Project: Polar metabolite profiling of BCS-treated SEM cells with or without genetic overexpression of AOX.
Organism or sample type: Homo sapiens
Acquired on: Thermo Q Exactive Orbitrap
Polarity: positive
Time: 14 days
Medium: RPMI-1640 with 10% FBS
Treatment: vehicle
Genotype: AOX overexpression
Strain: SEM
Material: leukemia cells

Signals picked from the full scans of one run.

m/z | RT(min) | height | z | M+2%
320.044 | 5.47 | 6.0e4 | - | -
870.938 | 5.47 | 4.8e4 | - | -
414.041 | 5.50 | 3.7e5 | - | -
379.970 | 5.50 | 3.0e5 | - | -
413.781 | 5.50 | 2.1e5 | - | -
415.035 | 5.50 | 1.7e5 | - | -
414.219 | 5.50 | 1.2e5 | - | -
198.087 | 5.50 | 1.0e5 | - | -
414.098 | 5.50 | 6.9e4 | - | -
392.982 | 5.50 | 5.5e4 | - | -
511.137 | 5.52 | 9.2e4 | - | -
382.014 | 5.52 | 6.0e4 | - | -
428.019 | 5.52 | 5.0e4 | - | -
309.125 | 5.55 | 3.3e5 | - | -
403.003 | 5.55 | 2.7e5 | - | -
398.974 | 5.55 | 2.3e5 | - | -
160.042 | 5.55 | 1.5e5 | - | -
171.076 | 5.55 | 9.7e4 | - | -
406.013 | 5.55 | 6.4e4 | - | -
215.138 | 5.55 | 5.8e4 | - | -
352.017 | 5.57 | 5.4e5 | 1 | 14
535.090 | 5.57 | 4.0e5 | 1 | -
491.981 | 5.57 | 3.4e5 | - | -
153.042 | 5.57 | 3.1e5 | - | -
382.999 | 5.57 | 2.4e5 | - | -
394.014 | 5.57 | 1.8e5 | - | -
345.085 | 5.57 | 1.2e5 | - | -
381.990 | 5.57 | 1.1e5 | - | -
302.988 | 5.57 | 7.4e4 | - | -
544.033 | 5.57 | 5.5e4 | - | -
778.963 | 5.57 | 5.1e4 | - | -
128.045 | 5.57 | 5.1e4 | - | -
348.993 | 5.60 | 2.6e5 | - | -
141.066 | 5.60 | 1.6e5 | - | -
353.004 | 5.60 | 1.6e5 | - | -
132.096 | 5.60 | 1.6e5 | - | -
144.101 | 5.60 | 1.4e5 | - | -
346.977 | 5.60 | 1.4e5 | - | -
140.016 | 5.60 | 9.8e4 | - | -
122.006 | 5.60 | 8.4e4 | - | -
191.027 | 5.60 | 5.3e4 | - | -
112.075 | 5.60 | 4.3e4 | - | -
161.096 | 5.60 | 3.3e4 | - | -
631.798 | 5.62 | 3.2e5 | - | -
150.000 | 5.62 | 1.7e5 | - | -
745.866 | 5.62 | 1.7e5 | - | -
672.826 | 5.62 | 1.6e5 | - | -
293.040 | 5.62 | 1.4e5 | - | -
142.086 | 5.62 | 8.0e4 | - | -
332.998 | 5.62 | 7.2e4 | - | -
271.038 | 5.62 | 7.1e4 | - | -
123.013 | 5.62 | 6.4e4 | - | -
746.564 | 5.62 | 6.0e4 | - | -
188.091 | 5.62 | 4.7e4 | - | -
210.112 | 5.62 | 3.9e4 | - | -
301.047 | 5.65 | 2.9e5 | - | -
760.575 | 5.65 | 2.1e5 | - | -
139.113 | 5.65 | 2.0e5 | - | -
732.998 | 5.65 | 1.0e5 | - | -
415.096 | 5.65 | 9.2e4 | - | -
310.109 | 5.65 | 8.6e4 | - | -
180.145 | 5.65 | 7.7e4 | - | -
752.878 | 5.65 | 7.6e4 | - | -
192.086 | 5.65 | 6.8e4 | - | -
293.174 | 5.65 | 6.5e4 | - | -
227.102 | 5.65 | 5.8e4 | - | -
154.086 | 5.65 | 5.8e4 | - | -
151.008 | 5.65 | 5.5e4 | - | -
294.154 | 5.65 | 5.4e4 | - | -
308.278 | 5.65 | 5.2e4 | - | -
748.610 | 5.65 | 4.9e4 | - | -
108.044 | 5.65 | 4.4e4 | - | -
312.125 | 5.65 | 4.2e4 | - | -
388.252 | 5.65 | 4.0e4 | - | -
538.162 | 5.65 | 3.5e4 | - | -
209.092 | 5.67 | 4.1e5 | 1 | -
215.055 | 5.67 | 3.1e5 | - | -
789.611 | 5.67 | 1.5e5 | - | -
139.075 | 5.67 | 1.2e5 | - | -
786.592 | 5.67 | 9.6e4 | 1 | -
496.937 | 5.67 | 8.7e4 | - | -
173.128 | 5.67 | 8.1e4 | - | -
201.052 | 5.67 | 7.9e4 | - | -
147.091 | 5.67 | 7.5e4 | - | -
137.112 | 5.67 | 7.2e4 | - | -
346.148 | 5.67 | 7.1e4 | - | -
368.262 | 5.67 | 5.7e4 | - | -
230.174 | 5.67 | 5.4e4 | - | -
245.193 | 5.67 | 5.4e4 | - | -
94.065 | 5.67 | 5.1e4 | - | -
448.231 | 5.67 | 5.0e4 | - | -
732.547 | 5.67 | 5.0e4 | - | -
448.348 | 5.67 | 4.3e4 | - | -
170.081 | 5.67 | 4.0e4 | - | -
584.019 | 5.67 | 3.9e4 | - | -
241.059 | 5.69 | 2.2e5 | - | -
132.107 | 5.69 | 2.1e5 | - | -
289.136 | 5.69 | 1.8e5 | - | -
404.980 | 5.69 | 1.8e5 | - | -
91.107 | 5.69 | 1.7e5 | - | -
